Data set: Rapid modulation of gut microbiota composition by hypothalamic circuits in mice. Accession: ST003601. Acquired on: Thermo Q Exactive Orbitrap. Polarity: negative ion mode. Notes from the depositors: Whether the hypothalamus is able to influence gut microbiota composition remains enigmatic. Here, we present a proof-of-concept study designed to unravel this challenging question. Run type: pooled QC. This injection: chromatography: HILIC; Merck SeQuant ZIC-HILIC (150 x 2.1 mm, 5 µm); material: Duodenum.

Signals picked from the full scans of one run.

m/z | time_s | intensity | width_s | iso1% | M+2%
91.9906 | 900 | 6.1e4 | 23 | - | -
267.9527 | 900 | 5.0e4 | 55 | - | -
188.9825 | 900 | 4.5e4 | 48 | - | -
118.0061 | 900 | 4.4e4 | 77 | - | -
186.9346 | 900 | 4.2e4 | 58 | - | -
132.8691 | 904 | 7.2e5 | 64 | - | -
91.0276 | 904 | 3.9e5 | 48 | - | -
134.8664 | 904 | 3.8e5 | 84 | - | -
164.9485 | 904 | 3.6e5 | 19 | - | -
216.9099 | 904 | 3.4e5 | 13 | - | -
280.0261 | 904 | 3.1e5 | 19 | - | -
98.9569 | 904 | 2.2e5 | 16 | - | -
174.9383 | 904 | 1.8e5 | 16 | - | -
187.9425 | 904 | 1.8e5 | 64 | - | -
232.9319 | 904 | 1.5e5 | 74 | - | -
112.9386 | 904 | 1.1e5 | 16 | - | -
377.9938 | 904 | 1.1e5 | 10 | - | -
159.9663 | 904 | 7.9e4 | 19 | - | -
348.0138 | 904 | 7.5e4 | 19 | - | -
191.0205 | 904 | 7.0e4 | 45 | - | -
196.8856 | 904 | 6.9e4 | 22 | - | -
124.9852 | 904 | 5.2e4 | 22 | - | -
275.0075 | 904 | 5.1e4 | 26 | - | -
237.8883 | 904 | 4.8e4 | 19 | - | -
140.9817 | 904 | 4.6e4 | 74 | - | -
187.1095 | 904 | 3.3e4 | 71 | - | -
168.9822 | 904 | 2.7e4 | 26 | - | -
183.0557 | 904 | 2.5e4 | 23 | - | -
181.9386 | 907 | 2.0e5 | 26 | - | -
136.8644 | 907 | 1.9e5 | 84 | - | -
182.9974 | 907 | 1.3e5 | 110 | - | -
90.9854 | 907 | 7.2e4 | 42 | - | -
186.9302 | 907 | 6.1e4 | 45 | - | -
249.9423 | 907 | 5.3e4 | 80 | - | -
175.9821 | 907 | 4.2e4 | 26 | - | -
180.9224 | 907 | 3.1e4 | 16 | - | -
216.9194 | 907 | 2.0e4 | 19 | - | -
292.1665 | 910 | 1.9e5 | 13 | - | -
247.0307 | 910 | 4.9e4 | 29 | - | -
175.0257 | 913 | 2.1e5 | 77 | - | -
120.0580 | 913 | 7.8e4 | 39 | - | -
154.9199 | 913 | 6.6e4 | 29 | - | -
343.2356 | 913 | 4.4e4 | 23 | - | -
254.9168 | 913 | 2.9e4 | 32 | - | -
171.0674 | 913 | 2.8e4 | 13 | - | -
125.0368 | 913 | 2.5e4 | 19 | - | -
286.1882 | 916 | 1.8e5 | 35 | - | -
248.9219 | 916 | 1.6e5 | 42 | - | -
182.9808 | 916 | 9.4e4 | 64 | - | -
126.0210 | 916 | 3.5e4 | 64 | - | -
324.1679 | 920 | 1.4e5 | 13 | - | -
88.0412 | 920 | 5.5e4 | 116 | - | -
221.9033 | 920 | 5.2e4 | 35 | - | -
387.1635 | 920 | 4.4e4 | 10 | - | -
228.9794 | 920 | 2.4e4 | 19 | - | -
317.1256 | 923 | 1.6e5 | 13 | - | -
380.1213 | 923 | 1.4e5 | 13 | - | -
180.9739 | 923 | 1.2e5 | 55 | - | -
90.9815 | 926 | 3.5e5 | 19 | - | -
329.2196 | 926 | 1.5e5 | 26 | - | -
229.0062 | 926 | 9.9e4 | 264 | - | -
224.0417 | 926 | 4.8e4 | 51 | - | -
299.9187 | 926 | 4.2e4 | 26 | - | -
666.1628 | 926 | 3.0e4 | 84 | - | -
254.0153 | 929 | 1.0e5 | 42 | - | -
235.9265 | 929 | 5.6e4 | 55 | - | -
226.9966 | 929 | 5.3e4 | 38 | - | -
61.9865 | 929 | 4.8e4 | 116 | - | -
84.0097 | 929 | 4.6e4 | 245 | - | -
144.9787 | 929 | 4.5e4 | 58 | - | -
112.0417 | 929 | 3.9e4 | 68 | - | -
445.0534 | 929 | 3.5e4 | 19 | - | -
154.0587 | 929 | 3.2e4 | 45 | - | -
138.9815 | 929 | 3.0e4 | 35 | - | -
151.0623 | 929 | 2.8e4 | 42 | - | -
258.1820 | 932 | 6.1e5 | 16 | 12 | -
75.0090 | 932 | 4.6e5 | 29 | - | -
315.2040 | 932 | 1.7e5 | 16 | - | -
72.9933 | 932 | 7.7e4 | 275 | - | -
411.1996 | 932 | 5.1e4 | 13 | - | -
326.9034 | 932 | 3.6e4 | 45 | - | -
135.0326 | 936 | 2.2e5 | 64 | - | -
354.1783 | 936 | 1.3e5 | 16 | - | -
359.2301 | 936 | 9.6e4 | 22 | - | -
345.2146 | 936 | 9.4e4 | 13 | - | -
237.9501 | 936 | 4.7e4 | 45 | - | -
158.0833 | 936 | 3.8e4 | 32 | - | -
104.9551 | 936 | 3.6e4 | 35 | - | -
168.9821 | 936 | 3.6e4 | 58 | - | -
129.9376 | 936 | 3.1e4 | 38 | - | -
125.0005 | 936 | 2.6e4 | 45 | - | -
68.9958 | 939 | 5.2e5 | 71 | - | -
129.9770 | 939 | 3.2e5 | 58 | - | -
159.9730 | 939 | 1.1e5 | 64 | - | -
192.0344 | 939 | 8.2e4 | 87 | - | -
135.9722 | 939 | 7.3e4 | 84 | - | -
197.0675 | 939 | 4.2e4 | 103 | - | -
157.0518 | 939 | 3.6e4 | 48 | - | -
171.0673 | 939 | 3.0e4 | 19 | - | -
87.0094 | 942 | 5.5e5 | 145 | - | -
91.0279 | 942 | 4.2e5 | 13 | - | -
235.9538 | 942 | 4.0e5 | 48 | - | -
157.9773 | 942 | 2.1e5 | 58 | - | -
84.9912 | 942 | 1.7e5 | 74 | - | -
214.8805 | 942 | 1.6e5 | 51 | - | -
102.9577 | 942 | 1.2e5 | 51 | - | -
130.9585 | 942 | 1.1e5 | 80 | - | -
229.0037 | 942 | 1.0e5 | 251 | - | -
180.9006 | 942 | 6.6e4 | 58 | - | -
170.8718 | 942 | 6.3e4 | 45 | - | -
216.8774 | 942 | 6.2e4 | 51 | - | -
161.8768 | 942 | 5.6e4 | 42 | - | -
248.9602 | 942 | 5.4e4 | 51 | - | -
142.9973 | 942 | 5.0e4 | 74 | - | -
240.9110 | 942 | 5.0e4 | 74 | - | -
127.0526 | 942 | 4.2e4 | 51 | - | -
132.9555 | 942 | 3.8e4 | 51 | - | -
68.0142 | 942 | 3.5e4 | 45 | - | -
221.9031 | 942 | 3.2e4 | 23 | - | -
148.9711 | 942 | 3.1e4 | 23 | - | -
187.8617 | 945 | 8.7e5 | 29 | - | -
189.8588 | 945 | 5.1e5 | 51 | - | -
164.8371 | 945 | 3.2e5 | 45 | - | -
90.9803 | 945 | 2.8e5 | 32 | - | -
119.9482 | 945 | 1.6e5 | 48 | - | -
381.1895 | 945 | 1.4e5 | 22 | - | -
159.8797 | 945 | 1.0e5 | 29 | - | -
191.8560 | 945 | 9.1e4 | 29 | - | -
164.9580 | 945 | 8.1e4 | 48 | - | -
185.8665 | 945 | 5.6e4 | 48 | - | -
166.8340 | 945 | 4.5e4 | 42 | - | -
124.9853 | 945 | 4.1e4 | 16 | - | -
114.0573 | 945 | 2.6e4 | 19 | - | -
253.1304 | 948 | 5.1e5 | 16 | - | -
316.1261 | 948 | 1.4e5 | 13 | - | -
141.8688 | 948 | 5.0e4 | 23 | - | -
175.9696 | 948 | 5.0e4 | 35 | - | -
372.2254 | 948 | 4.5e4 | 32 | - | -
158.8477 | 952 | 8.1e4 | 35 | - | -
386.2410 | 952 | 7.6e4 | 10 | - | -
462.2386 | 952 | 6.5e4 | 16 | - | -
197.8905 | 952 | 3.5e4 | 32 | - | -
62.9854 | 952 | 3.2e4 | 100 | - | -
182.9230 | 952 | 2.3e4 | 29 | - | -
345.2145 | 955 | 1.5e5 | 16 | - | -
66.0098 | 955 | 1.0e5 | 106 | - | -
226.9665 | 955 | 6.8e4 | 32 | - | -
121.9453 | 955 | 5.5e4 | 45 | - | -
162.9411 | 955 | 2.7e4 | 45 | - | -
158.9796 | 958 | 4.7e5 | 58 | 16 | 13
75.0090 | 958 | 4.6e5 | 55 | - | -
90.9812 | 958 | 3.7e5 | 48 | - | -
208.9351 | 958 | 1.7e5 | 45 | - | -
539.2821 | 958 | 1.6e5 | 13 | - | -
416.2516 | 958 | 8.8e4 | 13 | - | -
258.9155 | 958 | 7.8e4 | 55 | - | -
121.0055 | 958 | 3.2e4 | 110 | - | -
130.9849 | 958 | 3.1e4 | 39 | - | -
258.1820 | 961 | 6.9e5 | 13 | - | -
91.0284 | 961 | 2.9e5 | 13 | - | -
130.9937 | 961 | 2.8e4 | 52 | - | -
257.0714 | 965 | 5.0e5 | 13 | - | -
126.9063 | 965 | 4.7e4 | 103 | - | -
137.0419 | 965 | 3.3e4 | 13 | - | -
239.0777 | 965 | 3.1e4 | 45 | - | -
181.9480 | 965 | 2.4e4 | 48 | - | -
222.0500 | 968 | 4.8e5 | 23 | - | -
268.0547 | 968 | 2.2e5 | 13 | - | -
212.0215 | 968 | 1.2e5 | 19 | - | -
253.9871 | 968 | 9.9e4 | 19 | - | -
192.0366 | 968 | 8.9e4 | 16 | - | -
322.1523 | 968 | 4.7e4 | 23 | - | -
214.0187 | 968 | 4.6e4 | 16 | - | -
268.0421 | 968 | 3.7e4 | 13 | - | -
318.1429 | 971 | 7.2e5 | 13 | - | -
226.0696 | 971 | 6.1e5 | 16 | - | -
331.1137 | 971 | 4.6e5 | 13 | - | -
190.0397 | 971 | 2.8e5 | 16 | - | -
340.1249 | 971 | 2.2e5 | 13 | - | -
155.0604 | 971 | 2.2e5 | 16 | - | -
162.0712 | 971 | 2.0e5 | 13 | - | -
137.0368 | 971 | 1.2e5 | 19 | - | -
231.0614 | 971 | 1.1e5 | 26 | - | -
199.0509 | 971 | 9.6e4 | 16 | - | -
252.0393 | 971 | 9.2e4 | 13 | - | -
327.1543 | 971 | 8.8e4 | 13 | - | -
133.0175 | 971 | 7.3e4 | 36 | - | -
282.0053 | 971 | 7.2e4 | 16 | - | -
294.9903 | 971 | 6.7e4 | 13 | - | -
162.0775 | 971 | 5.8e4 | 13 | - | -
274.0210 | 971 | 5.4e4 | 16 | - | -
274.0112 | 971 | 5.2e4 | 13 | - | -
337.1286 | 971 | 5.0e4 | 16 | - | -
143.0724 | 971 | 3.4e4 | 58 | - | -
183.0560 | 971 | 2.7e4 | 51 | - | -
239.0401 | 974 | 3.6e5 | 23 | - | -
90.9937 | 974 | 1.2e5 | 39 | - | -
248.0511 | 974 | 6.5e4 | 19 | - | -
304.1450 | 974 | 3.9e4 | 13 | - | -
312.9289 | 974 | 3.7e4 | 81 | - | -
362.9737 | 974 | 2.5e4 | 23 | - | -
135.0327 | 977 | 1.9e5 | 55 | - | -
91.0144 | 977 | 1.3e5 | 16 | - | -
246.9879 | 977 | 5.2e4 | 42 | - | -
127.0414 | 977 | 4.2e4 | 58 | - | -
271.0047 | 977 | 3.8e4 | 81 | - | -
145.0882 | 977 | 3.0e4 | 42 | - | -
279.2327 | 977 | 2.6e4 | 26 | - | -
90.9818 | 981 | 3.0e5 | 26 | - | -
208.9352 | 981 | 1.6e5 | 13 | - | -
84.9912 | 981 | 1.4e5 | 39 | - | -
119.9482 | 981 | 1.2e5 | 16 | - | -
171.0074 | 981 | 3.5e4 | 29 | - | -
183.0052 | 981 | 3.2e4 | 42 | - | -
114.0209 | 981 | 3.1e4 | 36 | - | -
251.1152 | 984 | 5.9e4 | 16 | - | -
191.9327 | 984 | 2.5e4 | 36 | - | -
345.2145 | 987 | 2.5e5 | 13 | - | -
125.0006 | 987 | 3.8e4 | 46 | - | -
149.0468 | 987 | 2.4e4 | 36 | - | -
219.1103 | 991 | 8.5e5 | 13 | 9 | -
131.0838 | 991 | 6.5e5 | 13 | - | -
183.1134 | 991 | 6.5e5 | 13 | - | -
241.0921 | 991 | 4.6e5 | 16 | - | -
393.2215 | 991 | 3.7e5 | 10 | - | -
236.1003 | 991 | 2.1e5 | 16 | - | -
174.1027 | 991 | 1.8e5 | 13 | - | -
209.0817 | 991 | 1.2e5 | 16 | - | -
309.0794 | 991 | 8.6e4 | 20 | - | -
276.1387 | 991 | 8.5e4 | 13 | - | -
185.0132 | 991 | 7.9e4 | 16 | - | -
383.1927 | 991 | 7.5e4 | 10 | - | -
319.0349 | 991 | 7.2e4 | 16 | - | -
88.0412 | 991 | 4.1e4 | 52 | - | -
143.0362 | 991 | 3.6e4 | 58 | - | -
139.0049 | 991 | 3.1e4 | 84 | - | -
533.1047 | 994 | 3.3e5 | 20 | 20 | -
258.0818 | 994 | 9.0e4 | 20 | - | -
66.0097 | 994 | 7.4e4 | 29 | - | -
140.0366 | 994 | 3.5e4 | 33 | - | -
68.9958 | 997 | 5.3e5 | 36 | - | -
91.0284 | 997 | 2.9e5 | 10 | - | -
373.2207 | 997 | 1.2e5 | 13 | - | -
386.2411 | 997 | 9.0e4 | 16 | - | -
299.0960 | 997 | 3.5e4 | 16 | - | -
138.0321 | 997 | 3.3e4 | 94 | - | -
157.0518 | 997 | 2.9e4 | 42 | - | -
168.0789 | 1000 | 1.1e5 | 13 | - | -
272.1725 | 1000 | 9.1e4 | 20 | - | -
203.9373 | 1000 | 7.3e4 | 84 | - | -
135.0773 | 1000 | 2.5e4 | 16 | - | -
187.8618 | 1003 | 6.6e5 | 16 | - | -
255.1098 | 1003 | 5.5e5 | 13 | - | -
244.1667 | 1003 | 1.4e5 | 13 | - | -
315.2039 | 1003 | 8.2e4 | 20 | - | -
296.1363 | 1003 | 7.6e4 | 13 | - | -
217.9923 | 1003 | 5.9e4 | 113 | - | -
140.9817 | 1003 | 5.2e4 | 133 | - | -
326.9033 | 1003 | 4.7e4 | 33 | - | -
127.9406 | 1003 | 4.6e4 | 113 | - | -
162.8402 | 1007 | 6.8e5 | 16 | - | -
160.8431 | 1007 | 6.5e5 | 16 | - | -
189.8588 | 1007 | 3.7e5 | 16 | - | -
91.0272 | 1007 | 3.3e5 | 19 | - | -
164.8371 | 1007 | 1.7e5 | 13 | - | -
288.0947 | 1007 | 1.3e5 | 16 | - | -
103.0049 | 1007 | 4.8e4 | 23 | - | -
170.8718 | 1007 | 4.5e4 | 13 | - | -
126.0210 | 1007 | 4.1e4 | 49 | - | -
386.1138 | 1007 | 3.3e4 | 16 | - | -
276.9706 | 1007 | 2.7e4 | 58 | - | -
183.0557 | 1007 | 2.5e4 | 39 | - | -
68.9958 | 1010 | 5.2e5 | 19 | - | -
568.3101 | 1010 | 1.5e5 | 20 | - | -
84.0097 | 1010 | 4.9e4 | 78 | - | -
235.9264 | 1010 | 4.1e4 | 139 | - | -
182.9980 | 1013 | 1.3e5 | 200 | - | -
142.9829 | 1013 | 1.2e5 | 68 | - | -
573.2104 | 1013 | 7.2e4 | 20 | - | -
235.9539 | 1016 | 7.4e5 | 164 | - | -
75.0090 | 1016 | 4.7e5 | 45 | - | -
145.0995 | 1016 | 3.2e5 | 10 | - | -
273.0200 | 1016 | 2.4e5 | 16 | - | -
218.9643 | 1016 | 2.3e5 | 55 | - | -
172.9587 | 1016 | 2.2e5 | 29 | - | -
291.0284 | 1016 | 1.3e5 | 16 | - | -
313.9311 | 1016 | 7.5e4 | 19 | - | -
183.0006 | 1016 | 5.6e4 | 46 | - | -
300.9011 | 1016 | 5.5e4 | 36 | - | -
209.9347 | 1016 | 3.9e4 | 84 | - | -
232.9257 | 1016 | 3.8e4 | 88 | - | -
245.0545 | 1016 | 3.6e4 | 71 | - | -
177.0413 | 1016 | 2.9e4 | 23 | - | -
182.9829 | 1020 | 1.4e5 | 45 | - | -
210.9321 | 1020 | 1.0e5 | 78 | - | -
228.9826 | 1020 | 9.1e4 | 62 | - | -
236.9535 | 1020 | 8.6e4 | 46 | 21 | -
262.9896 | 1020 | 5.6e4 | 55 | - | -
286.9117 | 1020 | 5.1e4 | 58 | - | -
233.9305 | 1020 | 3.9e4 | 39 | - | -
159.0674 | 1020 | 3.6e4 | 68 | - | -
244.1667 | 1023 | 2.3e5 | 13 | - | -
90.9798 | 1023 | 2.1e5 | 16 | - | -
279.2329 | 1023 | 4.2e4 | 32 | - | -
225.0998 | 1026 | 4.9e5 | 16 | - | -
90.9811 | 1026 | 4.0e5 | 32 | - | -
84.9912 | 1026 | 1.7e5 | 55 | - | -
237.9503 | 1026 | 8.5e4 | 100 | - | -
116.9085 | 1026 | 4.4e4 | 32 | - | -
144.0677 | 1026 | 3.3e4 | 32 | - | -
143.0725 | 1026 | 2.4e4 | 26 | - | -
92.0107 | 1029 | 9.6e4 | 65 | - | -
288.0949 | 1029 | 7.9e4 | 13 | - | -
182.9234 | 1029 | 2.9e4 | 45 | - | -
255.1098 | 1033 | 6.3e5 | 16 | - | -
239.1151 | 1033 | 7.9e4 | 13 | - | -
473.2262 | 1033 | 5.9e4 | 13 | - | -
171.0075 | 1033 | 3.8e4 | 36 | - | -
112.0417 | 1033 | 3.7e4 | 71 | - | -
68.9958 | 1036 | 5.9e5 | 36 | - | -
91.0270 | 1036 | 3.8e5 | 23 | - | -
138.8614 | 1036 | 3.5e4 | 36 | - | -
267.9524 | 1036 | 2.5e4 | 29 | - | -
255.8222 | 1039 | 1.4e5 | 13 | - | -
257.8191 | 1039 | 1.2e5 | 26 | - | -
248.9219 | 1039 | 1.1e5 | 158 | - | -
91.0181 | 1039 | 9.0e4 | 52 | - | -
277.0121 | 1039 | 4.5e4 | 42 | - | -
90.9933 | 1042 | 1.1e5 | 36 | - | -
315.1786 | 1042 | 7.2e4 | 13 | - | -
112.9908 | 1042 | 5.9e4 | 32 | - | -
313.1877 | 1042 | 3.7e4 | 26 | - | -
228.9991 | 1046 | 1.6e5 | 42 | - | -
132.8691 | 1049 | 7.7e5 | 228 | - | -
92.9287 | 1049 | 5.3e4 | 29 | - | -
144.9246 | 1049 | 4.8e4 | 210 | - | -
129.9376 | 1049 | 3.5e4 | 152 | - | -
164.9485 | 1052 | 5.0e4 | 216 | - | -
213.8802 | 1052 | 3.8e4 | 49 | - | -
220.9627 | 1052 | 3.3e4 | 52 | - | -
282.1206 | 1055 | 2.2e5 | 16 | - | -
308.1615 | 1055 | 6.0e4 | 13 | - | -
127.9406 | 1055 | 4.0e4 | 16 | - | -
90.9935 | 1059 | 1.1e5 | 29 | - | -
331.1006 | 1059 | 4.8e4 | 16 | - | -
140.0367 | 1059 | 3.5e4 | 65 | - | -
132.9554 | 1059 | 3.5e4 | 61 | - | -
163.0260 | 1062 | 6.9e5 | 19 | - | -
209.0673 | 1062 | 4.2e5 | 23 | - | -
130.0885 | 1062 | 3.7e5 | 26 | - | -
268.1048 | 1062 | 3.0e5 | 20 | - | -
219.0150 | 1062 | 1.6e5 | 26 | - | -
179.0571 | 1062 | 1.2e5 | 16 | - | -
116.0730 | 1062 | 1.2e5 | 26 | - | -
399.2753 | 1062 | 1.0e5 | 23 | - | -
112.9910 | 1062 | 7.1e4 | 39 | - | -
177.0413 | 1062 | 5.7e4 | 39 | - | -
117.9300 | 1062 | 3.8e4 | 23 | - | -
160.0449 | 1062 | 3.4e4 | 16 | - | -
145.0883 | 1062 | 3.3e4 | 32 | - | -
138.9816 | 1062 | 2.7e4 | 36 | - | -
161.0467 | 1065 | 6.6e5 | 23 | - | -
111.0214 | 1065 | 2.5e5 | 36 | - | -
211.0844 | 1065 | 2.4e5 | 23 | - | -
148.0450 | 1065 | 2.2e5 | 52 | - | -
101.0255 | 1065 | 1.4e5 | 206 | - | -
224.0416 | 1065 | 1.1e5 | 29 | - | -
193.0362 | 1065 | 9.9e4 | 26 | - | -
208.9741 | 1065 | 9.8e4 | 29 | - | -
197.0674 | 1065 | 9.6e4 | 26 | - | -
165.0414 | 1065 | 4.8e4 | 68 | - | -
274.0789 | 1065 | 4.7e4 | 23 | - | -
236.0051 | 1065 | 4.6e4 | 36 | - | -
140.0132 | 1065 | 2.9e4 | 20 | - | -
90.9810 | 1068 | 4.0e5 | 39 | - | -
241.0945 | 1068 | 2.5e5 | 26 | - | -
99.0095 | 1068 | 5.2e4 | 32 | - | -
159.9874 | 1072 | 3.5e4 | 61 | - | -
143.0362 | 1072 | 3.4e4 | 62 | - | -
187.1095 | 1072 | 3.2e4 | 36 | - | -
176.8441 | 1072 | 2.7e4 | 39 | - | -
244.1415 | 1075 | 1.9e5 | 16 | - | -
112.0529 | 1075 | 1.8e5 | 360 | - | -
164.9581 | 1075 | 8.9e4 | 74 | - | -
329.1829 | 1075 | 6.4e4 | 13 | - | -
138.0321 | 1075 | 3.6e4 | 32 | - | -
127.0526 | 1075 | 3.0e4 | 68 | - | -
302.8981 | 1075 | 2.8e4 | 58 | - | -
68.9958 | 1078 | 5.3e5 | 13 | - | -
91.9907 | 1078 | 5.5e4 | 58 | - | -
201.1251 | 1078 | 3.5e4 | 26 | - | -
84.9437 | 1081 | 6.7e4 | 32 | - | -
90.9940 | 1085 | 1.7e5 | 16 | - | -
91.0157 | 1085 | 1.2e5 | 13 | - | -
224.9210 | 1085 | 2.7e4 | 55 | - | -
175.9821 | 1085 | 2.2e4 | 23 | - | -
274.1518 | 1088 | 3.2e5 | 13 | - | -
347.1939 | 1088 | 2.2e5 | 13 | - | -
342.1408 | 1088 | 7.4e4 | 16 | - | -
104.0363 | 1088 | 4.2e4 | 22 | - | -
